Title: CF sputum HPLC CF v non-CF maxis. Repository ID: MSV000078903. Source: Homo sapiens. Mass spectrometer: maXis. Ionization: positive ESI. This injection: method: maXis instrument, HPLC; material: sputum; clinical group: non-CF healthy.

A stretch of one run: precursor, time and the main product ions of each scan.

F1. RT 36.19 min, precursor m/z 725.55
[133.09 13, 146.98 14, 175.09 6, 184.07 25, 221.14 6, 226.95 5, 247.21 6, 335.25 5, 542.49 65, 543.49 22, 666.48 100, 667.48 44, 668.49 19, 725.55 60]

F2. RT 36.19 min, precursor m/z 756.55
[146.98 27, 147.98 3, 184.07 100, 185.08 6, 361.28 3, 479.33 3, 551.50 6, 573.49 14, 574.48 4, 697.47 13, 698.47 10, 725.56 4, 726.56 3, 756.54 24]

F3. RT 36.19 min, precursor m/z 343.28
[99.08 7, 105.03 9, 150.93 7, 163.08 7, 163.39 7, 174.42 8, 184.07 100, 184.27 8, 185.08 19, 186.07 8, 256.26 8, 264.27 70, 265.27 24, 296.29 10]

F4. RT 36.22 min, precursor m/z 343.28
[98.98 8, 125.00 15, 135.11 8, 146.03 9, 178.95 8, 183.86 8, 184.07 100, 185.08 23, 241.23 13, 245.19 9, 264.27 72, 265.27 10, 266.27 16, 343.23 14]

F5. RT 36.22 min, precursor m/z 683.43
[146.98 5, 158.97 10, 179.00 5, 226.95 8, 227.20 5, 258.51 6, 283.17 5, 294.94 6, 325.63 6, 362.93 5, 366.23 5, 404.90 5, 542.51 5, 683.43 100]

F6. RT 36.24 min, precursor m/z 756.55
[146.98 25, 147.98 3, 184.07 100, 185.07 6, 392.29 3, 551.50 7, 552.52 3, 573.48 13, 574.48 6, 666.47 4, 697.47 21, 698.47 9, 699.47 4, 756.55 14]

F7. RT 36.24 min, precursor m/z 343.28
[80.68 8, 106.08 7, 109.10 7, 125.00 13, 163.09 9, 184.07 100, 185.08 17, 219.20 7, 225.11 7, 240.23 17, 264.27 52, 265.27 17, 277.12 7, 341.22 7]

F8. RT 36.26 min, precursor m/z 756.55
[146.98 32, 147.98 3, 164.99 4, 184.07 100, 185.07 4, 226.95 4, 551.49 7, 573.48 15, 574.49 6, 666.49 3, 697.47 18, 698.48 11, 725.55 5, 756.55 24]

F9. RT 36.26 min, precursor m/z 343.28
[76.27 6, 82.96 6, 123.12 6, 125.00 27, 136.97 7, 149.13 6, 162.08 6, 181.17 7, 184.07 100, 185.07 13, 241.23 6, 264.27 50, 265.27 17, 301.14 9]

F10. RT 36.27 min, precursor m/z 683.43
[184.54 8, 191.11 7, 200.95 6, 224.16 7, 225.96 7, 226.95 22, 245.15 6, 265.96 6, 297.18 6, 363.92 9, 543.48 6, 555.35 6, 627.44 7, 683.43 100]

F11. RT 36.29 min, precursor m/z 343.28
[125.00 16, 151.15 6, 183.48 5, 184.07 100, 208.95 5, 210.00 5, 240.23 7, 257.27 5, 264.27 43, 265.27 11, 265.31 5, 266.29 5, 275.14 4, 307.14 5]

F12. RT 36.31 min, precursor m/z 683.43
[129.13 4, 158.96 8, 226.95 8, 236.14 3, 244.16 3, 265.95 3, 291.23 2, 297.24 3, 318.25 3, 362.92 3, 414.79 3, 612.41 3, 683.43 100, 683.70 2]

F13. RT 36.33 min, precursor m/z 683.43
[109.10 4, 149.10 4, 177.04 4, 177.17 3, 184.07 3, 226.95 10, 291.23 4, 292.24 3, 293.24 3, 337.29 4, 366.15 3, 375.20 3, 430.91 4, 683.43 100]

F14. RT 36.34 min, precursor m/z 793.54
[104.11 11, 130.10 10, 146.99 12, 164.02 10, 184.07 56, 366.14 16, 542.50 19, 543.51 12, 666.48 24, 667.48 22, 725.55 100, 726.56 35, 727.46 28, 727.56 16]

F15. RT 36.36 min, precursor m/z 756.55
[146.98 45, 184.07 100, 185.08 6, 226.96 5, 362.27 5, 441.23 5, 542.49 4, 551.50 17, 573.48 14, 574.50 8, 613.55 6, 697.47 22, 698.48 11, 756.55 22]

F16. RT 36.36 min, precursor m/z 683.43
[106.95 2, 133.09 2, 158.97 2, 177.11 2, 193.08 2, 218.93 2, 226.95 2, 237.13 2, 242.92 3, 291.23 2, 683.43 100, 683.62 3, 683.67 3, 683.71 2]

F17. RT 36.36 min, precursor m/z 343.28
[104.10 7, 106.08 6, 125.00 14, 137.54 6, 184.07 100, 222.23 8, 227.37 7, 240.23 15, 241.23 7, 264.27 52, 265.27 11, 266.27 6, 301.14 15, 343.23 6]

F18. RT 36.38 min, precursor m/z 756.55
[146.98 46, 184.07 100, 185.07 6, 226.95 4, 362.27 3, 542.48 4, 551.50 8, 573.48 10, 574.48 7, 613.57 4, 697.47 21, 698.48 12, 725.56 4, 756.55 28]

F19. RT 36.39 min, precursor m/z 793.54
[184.07 56, 185.07 9, 186.08 9, 204.10 9, 366.14 16, 542.49 15, 574.50 11, 666.49 20, 667.49 22, 725.55 100, 726.55 24, 727.56 12, 756.55 15, 783.61 11]

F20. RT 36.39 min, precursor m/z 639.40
[104.11 9, 117.09 7, 186.10 7, 208.08 7, 226.95 23, 266.11 10, 281.24 7, 283.25 8, 361.23 9, 446.29 7, 570.88 9, 636.37 8, 636.63 10, 639.40 100]

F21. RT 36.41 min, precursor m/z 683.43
[95.09 2, 104.10 1, 178.11 1, 195.12 2, 226.95 4, 228.12 1, 263.23 1, 275.19 2, 292.24 1, 430.92 2, 667.52 1, 681.65 1, 683.43 100, 683.62 1]

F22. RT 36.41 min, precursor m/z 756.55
[125.00 5, 146.98 48, 184.07 100, 551.50 6, 552.51 4, 573.49 16, 574.48 6, 666.48 6, 667.49 3, 697.47 19, 698.48 6, 699.48 3, 725.56 4, 756.55 26]

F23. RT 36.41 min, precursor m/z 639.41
[158.96 4, 168.07 7, 226.95 7, 227.95 10, 228.96 9, 242.92 8, 283.24 5, 347.18 5, 365.14 5, 371.14 6, 430.91 5, 639.40 100]

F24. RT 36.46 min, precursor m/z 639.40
[106.95 3, 115.07 3, 134.09 3, 157.00 3, 158.05 4, 158.96 7, 192.10 3, 226.95 9, 233.07 3, 284.26 3, 290.26 3, 543.48 3, 639.28 3, 639.40 100]

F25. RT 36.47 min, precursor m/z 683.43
[131.07 2, 133.09 3, 165.09 1, 175.12 2, 209.11 1, 210.12 2, 222.14 2, 226.95 4, 231.11 1, 273.19 2, 307.90 2, 597.33 2, 627.66 2, 683.43 100]

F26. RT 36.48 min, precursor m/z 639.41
[95.09 3, 156.92 2, 177.59 2, 187.07 3, 214.12 3, 226.94 3, 266.17 2, 268.80 2, 296.29 2, 365.13 6, 387.57 3, 575.37 3, 637.37 3, 639.40 100]

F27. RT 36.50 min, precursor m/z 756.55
[146.98 38, 184.07 100, 185.08 6, 500.30 3, 551.50 9, 573.48 11, 574.49 6, 575.48 3, 666.47 3, 667.48 3, 697.48 17, 698.47 12, 725.55 3, 756.55 30]

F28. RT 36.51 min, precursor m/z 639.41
[104.11 2, 186.09 2, 193.08 2, 215.10 3, 226.95 3, 264.93 2, 281.26 2, 291.23 2, 301.12 2, 301.73 2, 352.90 2, 457.22 2, 639.41 100, 639.54 2]

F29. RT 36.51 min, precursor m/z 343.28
[104.11 7, 106.04 6, 109.10 7, 140.15 7, 175.11 6, 184.07 100, 195.23 6, 240.23 15, 241.25 6, 264.27 56, 265.27 26, 280.15 6, 301.14 37, 302.14 13]

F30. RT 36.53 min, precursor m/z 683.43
[87.18 2, 131.08 1, 133.08 2, 158.96 3, 175.10 2, 184.08 1, 226.95 5, 284.27 1, 292.23 2, 341.20 1, 343.23 1, 362.93 2, 422.30 2, 683.43 100]

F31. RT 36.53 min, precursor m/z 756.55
[146.98 34, 184.07 100, 185.07 5, 361.27 3, 441.24 3, 478.33 5, 551.50 10, 573.48 13, 574.48 7, 575.49 5, 697.47 26, 698.48 11, 726.55 3, 756.55 22]

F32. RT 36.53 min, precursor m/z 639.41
[104.10 2, 117.09 2, 121.02 2, 134.09 2, 158.96 7, 177.11 3, 226.95 5, 227.94 2, 265.16 2, 362.92 2, 365.28 2, 494.29 2, 639.28 2, 639.41 100]

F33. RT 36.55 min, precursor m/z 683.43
[133.08 1, 134.09 2, 135.09 2, 146.98 1, 158.97 3, 177.11 2, 184.06 2, 226.95 7, 243.20 2, 265.97 1, 291.24 1, 318.25 2, 336.27 2, 683.43 100]

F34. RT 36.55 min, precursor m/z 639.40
[60.20 1, 104.11 1, 153.00 2, 155.06 1, 165.10 1, 226.95 4, 244.93 1, 292.23 1, 293.23 2, 301.14 2, 336.91 1, 341.31 1, 391.30 1, 639.41 100]

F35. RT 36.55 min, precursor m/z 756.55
[146.98 32, 164.99 4, 183.39 3, 184.07 100, 185.08 10, 478.32 3, 551.49 7, 573.48 18, 574.49 7, 666.48 3, 697.47 17, 698.47 12, 725.55 4, 756.55 21]

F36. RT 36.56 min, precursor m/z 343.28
[55.23 9, 117.37 7, 125.00 17, 163.08 9, 163.88 8, 184.07 100, 185.07 15, 240.31 8, 256.26 16, 258.27 9, 264.27 81, 265.27 10, 301.14 53, 302.14 15]

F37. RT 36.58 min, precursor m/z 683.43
[150.10 4, 158.97 3, 213.14 3, 221.15 2, 226.95 4, 264.26 2, 293.24 2, 363.21 3, 430.08 3, 461.35 2, 615.46 2, 666.48 4, 683.43 100, 683.60 3]

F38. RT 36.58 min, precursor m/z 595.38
[104.10 12, 122.06 4, 158.96 4, 179.12 6, 184.07 9, 226.95 4, 236.19 4, 287.29 5, 315.19 4, 592.50 4, 593.45 4, 593.70 4, 595.38 100, 595.45 10]

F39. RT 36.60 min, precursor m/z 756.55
[146.98 41, 184.07 100, 185.07 8, 361.27 4, 551.50 13, 552.50 5, 573.48 16, 574.48 6, 666.49 4, 697.48 25, 698.48 8, 699.47 4, 725.55 4, 756.55 33]

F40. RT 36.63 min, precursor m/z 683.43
[92.31 4, 146.98 4, 158.29 3, 158.97 5, 165.09 3, 200.95 4, 226.96 17, 285.27 4, 354.31 4, 362.91 3, 365.14 3, 407.29 4, 448.29 3, 683.43 100]

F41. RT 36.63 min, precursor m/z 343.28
[125.00 12, 136.12 7, 144.00 7, 148.62 7, 150.15 7, 184.07 100, 185.08 14, 240.22 13, 264.27 74, 265.27 12, 301.14 17, 302.14 7, 341.26 10, 343.21 6]

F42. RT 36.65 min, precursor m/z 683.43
[117.09 6, 133.09 5, 158.96 16, 175.08 5, 178.14 6, 184.07 6, 219.22 6, 226.95 16, 283.28 6, 297.08 6, 301.92 6, 315.69 6, 446.87 5, 683.43 100]

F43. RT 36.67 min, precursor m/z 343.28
[105.03 9, 109.10 8, 125.00 12, 131.42 8, 132.04 8, 133.09 8, 184.07 100, 240.24 9, 255.23 10, 264.27 71, 265.27 21, 301.14 31, 302.14 11, 343.26 9]

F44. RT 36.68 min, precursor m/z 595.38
[82.75 3, 90.98 2, 104.10 5, 146.99 2, 184.07 2, 184.15 3, 200.96 2, 226.85 2, 243.12 2, 311.32 2, 318.16 2, 362.91 2, 583.75 2, 595.38 100]

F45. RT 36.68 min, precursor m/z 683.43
[133.08 5, 146.98 5, 226.95 20, 230.94 5, 247.20 5, 344.14 6, 360.03 6, 362.93 7, 363.94 5, 422.40 5, 593.39 5, 666.47 7, 683.43 100, 683.62 5]

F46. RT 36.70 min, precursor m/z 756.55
[146.98 36, 184.07 100, 185.08 4, 226.95 4, 361.27 3, 362.27 3, 551.50 5, 573.48 12, 574.48 9, 575.49 3, 697.48 20, 698.48 7, 699.48 6, 756.54 32]

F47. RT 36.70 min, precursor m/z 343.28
[95.08 7, 109.12 8, 125.00 10, 136.47 9, 166.06 7, 184.07 100, 185.07 12, 186.08 11, 240.23 10, 264.27 76, 265.27 7, 301.14 31, 304.14 9, 341.17 9]

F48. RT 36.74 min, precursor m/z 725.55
[146.98 34, 158.97 6, 184.07 27, 226.95 9, 502.51 5, 542.49 77, 543.50 22, 544.49 14, 666.48 100, 667.48 61, 668.48 17, 669.49 8, 725.55 62, 725.67 5]

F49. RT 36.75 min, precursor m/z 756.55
[146.98 34, 164.99 5, 184.07 100, 185.08 5, 361.27 3, 500.31 3, 551.49 4, 552.50 6, 573.48 14, 574.49 8, 697.47 16, 698.48 9, 725.54 5, 756.55 21]

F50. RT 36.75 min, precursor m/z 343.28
[77.34 5, 95.08 6, 113.13 6, 125.00 8, 184.07 100, 185.07 11, 217.12 5, 240.23 8, 247.24 6, 264.26 58, 265.27 13, 301.14 7, 303.15 5, 341.26 10]

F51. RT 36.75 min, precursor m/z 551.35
[105.07 3, 155.07 3, 208.00 3, 226.95 6, 239.00 3, 282.28 3, 287.16 3, 551.35 100, 551.47 3, 551.55 4, 551.62 3]

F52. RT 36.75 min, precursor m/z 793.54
[168.07 11, 184.07 100, 185.07 11, 197.08 9, 362.93 14, 366.14 19, 542.49 23, 649.52 10, 666.47 24, 667.48 21, 725.55 89, 726.56 41, 727.57 14, 756.54 12]

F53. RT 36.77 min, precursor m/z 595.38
[93.06 1, 104.11 2, 125.00 1, 138.59 1, 160.97 1, 191.06 1, 200.10 1, 226.95 2, 437.20 1, 492.30 1, 535.32 1, 545.90 1, 578.04 1, 595.38 100]

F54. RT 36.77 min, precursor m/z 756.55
[146.98 34, 184.07 100, 185.07 4, 226.95 4, 361.27 3, 362.28 3, 551.50 7, 573.48 18, 574.48 4, 575.48 3, 697.48 18, 698.48 8, 725.55 4, 756.55 22]

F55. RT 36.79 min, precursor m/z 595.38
[104.11 2, 121.07 1, 145.05 1, 158.96 1, 165.09 1, 199.10 1, 226.95 1, 469.24 1, 542.27 1, 592.36 1, 595.28 1, 595.38 100, 595.48 1, 595.62 1]

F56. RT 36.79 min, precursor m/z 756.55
[104.11 3, 146.98 29, 164.99 4, 184.07 100, 185.08 4, 361.27 4, 551.50 4, 573.48 13, 574.49 5, 697.47 19, 698.47 8, 699.48 4, 725.55 4, 756.55 28]

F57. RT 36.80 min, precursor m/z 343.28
[104.11 9, 105.03 7, 109.11 7, 125.00 14, 141.15 7, 184.07 100, 185.07 10, 240.23 9, 256.26 15, 257.26 7, 264.27 72, 265.27 19, 341.26 10, 343.22 11]

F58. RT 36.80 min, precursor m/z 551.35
[142.06 3, 146.97 3, 147.28 3, 185.08 3, 207.09 3, 226.96 3, 262.22 3, 320.23 3, 351.13 3, 379.17 3, 499.24 3, 516.55 3, 551.35 100, 551.63 5]

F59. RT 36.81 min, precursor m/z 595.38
[104.11 3, 125.00 1, 146.98 1, 155.06 1, 156.08 1, 184.07 1, 226.95 1, 265.26 1, 331.19 1, 509.28 1, 593.70 1, 595.38 100, 595.55 1, 595.67 1]

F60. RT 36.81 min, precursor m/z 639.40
[106.07 2, 135.08 2, 158.96 2, 178.12 2, 195.50 2, 221.14 2, 222.15 2, 226.95 4, 247.23 2, 281.25 2, 309.28 2, 619.93 2, 639.02 2, 639.40 100]

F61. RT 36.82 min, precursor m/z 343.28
[107.08 5, 125.00 17, 163.07 5, 163.10 6, 184.07 100, 184.10 4, 185.08 15, 240.24 7, 256.27 5, 264.27 55, 283.25 5, 341.39 5, 343.15 5, 343.18 5]

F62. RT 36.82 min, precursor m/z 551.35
[156.07 2, 163.07 2, 184.07 2, 211.09 3, 215.02 2, 268.18 2, 331.17 2, 345.22 3, 346.23 2, 355.34 2, 409.26 2, 467.83 3, 551.35 100, 551.63 6]

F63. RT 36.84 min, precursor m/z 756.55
[146.98 37, 184.07 100, 185.08 6, 226.95 4, 362.26 3, 441.23 5, 551.50 6, 552.50 4, 573.49 14, 574.49 7, 666.47 6, 697.48 19, 698.48 7, 756.55 22]

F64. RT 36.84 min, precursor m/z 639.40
[104.10 2, 134.09 2, 138.99 2, 148.08 2, 216.93 2, 226.95 5, 255.24 2, 283.17 2, 441.01 2, 447.28 2, 475.59 2, 515.18 2, 639.40 100, 639.65 3]

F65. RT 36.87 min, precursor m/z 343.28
[71.63 4, 87.15 4, 159.01 5, 163.07 4, 184.07 100, 185.08 13, 231.48 5, 240.23 5, 264.27 40, 264.31 5, 265.27 6, 265.46 5, 301.20 6, 341.26 14]

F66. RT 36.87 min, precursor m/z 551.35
[71.01 2, 88.71 2, 155.01 2, 200.10 2, 227.12 3, 243.11 2, 259.16 2, 266.00 2, 396.43 2, 428.28 2, 465.26 3, 547.97 2, 551.35 100, 551.64 5]

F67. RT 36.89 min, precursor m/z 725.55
[146.98 26, 151.25 4, 184.07 36, 189.21 4, 226.95 7, 337.28 5, 542.49 52, 543.49 29, 544.50 14, 545.48 4, 666.48 100, 667.48 67, 668.49 15, 725.55 93]

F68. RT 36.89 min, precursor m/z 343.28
[103.28 8, 106.09 7, 125.00 16, 163.08 8, 184.07 100, 185.07 13, 219.05 9, 264.27 62, 264.31 10, 265.00 8, 265.27 30, 341.19 11, 341.26 26, 343.22 8]

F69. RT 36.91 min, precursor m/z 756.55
[146.98 38, 148.99 3, 184.07 100, 185.07 4, 542.48 3, 551.50 11, 573.48 16, 574.49 6, 666.48 4, 697.48 17, 698.48 16, 699.47 3, 725.54 4, 756.55 23]

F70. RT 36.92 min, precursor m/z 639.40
[103.07 4, 138.06 4, 191.09 4, 226.95 14, 228.95 5, 242.92 5, 247.21 4, 255.23 5, 283.26 5, 292.23 5, 301.16 4, 454.29 5, 583.40 7, 639.41 100]

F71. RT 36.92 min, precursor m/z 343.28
[98.98 6, 104.14 6, 107.08 7, 125.00 7, 175.47 6, 184.07 100, 185.08 6, 186.08 7, 196.52 6, 240.23 9, 256.26 10, 264.27 45, 265.27 14, 341.26 14]

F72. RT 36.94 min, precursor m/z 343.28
[109.10 7, 136.12 7, 156.17 7, 166.07 7, 184.07 100, 185.07 12, 199.83 7, 240.23 12, 256.26 16, 264.27 61, 265.27 24, 298.03 8, 324.19 8, 341.26 32]

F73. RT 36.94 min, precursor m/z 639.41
[137.01 6, 137.10 6, 146.98 6, 158.96 11, 184.07 6, 216.92 9, 221.12 6, 226.95 6, 309.28 10, 312.30 6, 367.32 7, 381.13 9, 620.30 6, 639.40 100]

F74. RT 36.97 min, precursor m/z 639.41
[104.11 10, 121.01 7, 137.01 8, 158.96 16, 226.96 20, 227.12 8, 242.92 7, 264.25 8, 281.10 9, 366.14 9, 381.32 8, 391.29 8, 588.52 8, 639.41 100]

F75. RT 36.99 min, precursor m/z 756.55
[146.98 45, 184.07 100, 185.07 5, 361.27 4, 551.50 4, 552.51 4, 573.48 16, 574.48 4, 575.49 3, 697.47 22, 698.48 11, 699.47 4, 725.55 3, 756.55 28]

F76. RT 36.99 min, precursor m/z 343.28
[117.40 7, 125.00 13, 127.08 6, 166.07 8, 178.94 6, 184.07 100, 184.12 7, 240.24 17, 264.27 69, 265.27 23, 296.29 8, 341.21 7, 341.27 29, 343.19 6]

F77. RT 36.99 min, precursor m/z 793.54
[104.11 9, 138.05 16, 146.98 14, 174.03 9, 184.07 100, 204.09 8, 226.95 15, 362.92 17, 366.14 19, 666.48 20, 725.55 64, 726.55 33, 727.49 9, 727.56 29]

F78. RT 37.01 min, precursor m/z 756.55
[146.98 51, 184.07 100, 185.07 5, 441.23 4, 500.30 4, 551.50 9, 552.50 4, 573.48 17, 574.49 8, 666.49 5, 697.47 23, 698.48 14, 725.56 6, 756.55 39]

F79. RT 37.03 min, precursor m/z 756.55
[146.98 43, 184.07 100, 185.07 4, 203.18 3, 441.23 3, 551.50 9, 552.50 3, 573.48 18, 574.49 7, 697.47 24, 698.48 8, 699.49 3, 725.56 4, 756.55 34]

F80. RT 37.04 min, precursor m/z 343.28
[95.08 11, 109.10 6, 184.07 100, 185.08 13, 228.62 6, 237.15 6, 240.23 10, 250.12 6, 256.26 10, 264.27 74, 265.27 10, 286.85 7, 341.27 46, 343.27 9]

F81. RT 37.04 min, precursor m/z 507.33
[111.04 2, 142.06 2, 153.12 2, 154.13 3, 158.96 3, 185.07 2, 230.10 2, 239.83 3, 243.13 4, 245.15 2, 415.22 2, 436.75 2, 500.08 2, 507.33 100]

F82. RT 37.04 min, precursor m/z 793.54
[146.98 17, 184.07 88, 185.07 16, 226.95 28, 366.14 15, 430.90 12, 520.50 10, 542.49 14, 573.49 14, 666.47 30, 667.48 12, 725.55 100, 726.56 40, 727.55 27]

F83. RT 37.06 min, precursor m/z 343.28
[99.66 7, 125.00 11, 140.54 8, 184.03 8, 184.07 100, 185.08 15, 207.04 7, 232.89 7, 264.27 41, 265.27 15, 296.29 9, 340.26 7, 341.26 85, 343.22 8]

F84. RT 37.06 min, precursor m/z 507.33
[106.95 2, 139.07 2, 158.96 4, 183.97 2, 184.07 2, 200.10 2, 226.95 2, 264.27 3, 373.24 2, 375.24 2, 422.22 2, 423.22 3, 425.89 2, 507.33 100]

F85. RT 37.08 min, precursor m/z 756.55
[146.98 56, 184.07 100, 185.07 5, 203.18 3, 441.23 5, 478.32 5, 551.50 8, 573.48 23, 574.49 8, 697.47 30, 698.49 10, 699.47 7, 725.55 6, 756.55 32]

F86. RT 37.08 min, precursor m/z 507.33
[142.09 2, 155.07 2, 158.96 3, 182.98 2, 186.10 2, 200.10 2, 243.11 3, 367.28 2, 422.23 2, 436.24 2, 454.24 2, 460.66 2, 477.61 2, 507.33 100]

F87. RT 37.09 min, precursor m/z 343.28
[96.09 9, 98.98 8, 107.39 10, 123.12 10, 184.07 100, 185.07 16, 240.24 11, 256.26 12, 264.27 98, 265.27 19, 340.39 11, 341.27 81, 343.23 12, 343.27 13]

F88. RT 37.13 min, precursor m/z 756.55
[146.98 50, 184.07 100, 185.08 4, 361.27 4, 551.51 5, 552.51 7, 573.48 16, 574.48 4, 666.49 3, 697.48 21, 698.48 9, 699.48 4, 725.55 8, 756.55 22]

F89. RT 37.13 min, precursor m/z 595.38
[104.11 13, 129.99 2, 146.98 2, 150.99 2, 165.09 3, 184.08 2, 226.95 2, 255.23 2, 283.26 3, 284.26 2, 510.31 2, 517.30 2, 595.20 2, 595.38 100]

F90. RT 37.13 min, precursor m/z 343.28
[125.00 20, 141.33 8, 173.09 8, 173.40 8, 183.14 8, 184.07 100, 185.08 9, 240.23 14, 246.50 8, 256.27 8, 264.27 60, 265.27 26, 341.26 94, 343.21 8]

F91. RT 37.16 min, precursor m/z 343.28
[104.11 6, 125.00 9, 164.08 5, 184.07 70, 185.07 12, 225.10 8, 240.23 8, 256.26 9, 264.23 5, 264.27 53, 265.27 12, 340.48 5, 341.26 100, 343.27 7]
